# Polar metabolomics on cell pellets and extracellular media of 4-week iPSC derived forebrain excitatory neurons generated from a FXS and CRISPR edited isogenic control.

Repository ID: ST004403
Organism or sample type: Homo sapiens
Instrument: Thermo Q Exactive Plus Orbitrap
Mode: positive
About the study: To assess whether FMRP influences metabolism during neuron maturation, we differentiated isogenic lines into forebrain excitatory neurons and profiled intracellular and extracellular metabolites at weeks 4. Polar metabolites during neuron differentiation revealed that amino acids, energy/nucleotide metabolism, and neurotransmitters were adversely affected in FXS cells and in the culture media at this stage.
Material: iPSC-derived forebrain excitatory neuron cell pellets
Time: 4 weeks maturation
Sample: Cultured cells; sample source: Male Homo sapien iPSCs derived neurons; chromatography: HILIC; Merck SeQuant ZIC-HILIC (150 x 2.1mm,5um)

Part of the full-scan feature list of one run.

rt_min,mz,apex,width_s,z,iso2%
13.66,167.090,4.3e4,29,-,-
13.68,169.097,8.3e4,192,-,-
13.68,107.086,4.3e4,20,-,-
13.68,162.097,4.2e4,25,-,-
13.73,203.184,3.9e4,26,-,-
13.75,97.992,2.0e5,331,-,-
13.75,94.046,6.1e4,42,-,-
13.75,373.322,5.6e4,13,-,-
13.75,97.065,5.1e4,177,-,-
13.75,194.154,4.8e4,124,-,-
13.75,132.089,3.8e4,19,-,-
13.75,185.165,3.6e4,17,-,-
13.75,281.939,3.6e4,22,-,-
13.78,417.377,1.4e5,253,-,-
13.78,178.059,6.6e4,106,-,-
13.78,212.087,4.6e4,15,-,-
13.78,126.103,4.2e4,13,-,-
13.78,132.121,4.0e4,36,-,-
13.80,123.067,5.1e4,108,-,-
13.80,235.181,4.5e4,19,-,-
13.80,144.077,4.1e4,26,-,-
13.80,129.074,3.5e4,12,-,-
13.83,226.180,5.6e4,90,-,-
13.83,201.160,5.3e4,22,-,-
13.83,159.077,5.1e4,29,-,-
13.83,214.253,4.6e4,52,-,-
13.83,212.128,3.9e4,15,-,-
13.85,195.138,5.5e4,48,-,-
13.85,168.066,4.0e4,39,-,-
13.85,132.150,3.6e4,15,-,-
13.88,326.280,5.9e4,94,-,-
13.88,135.117,4.9e4,23,-,-
13.88,209.165,4.1e4,23,-,-
13.90,182.081,3.3e4,10,-,-
13.92,74.061,8.3e5,54,-,-
13.92,340.884,5.1e4,51,-,-
13.92,221.074,5.0e4,63,-,-
13.92,106.052,4.3e4,26,-,-
13.92,392.287,3.6e4,16,-,-
13.92,119.061,3.4e4,19,-,-
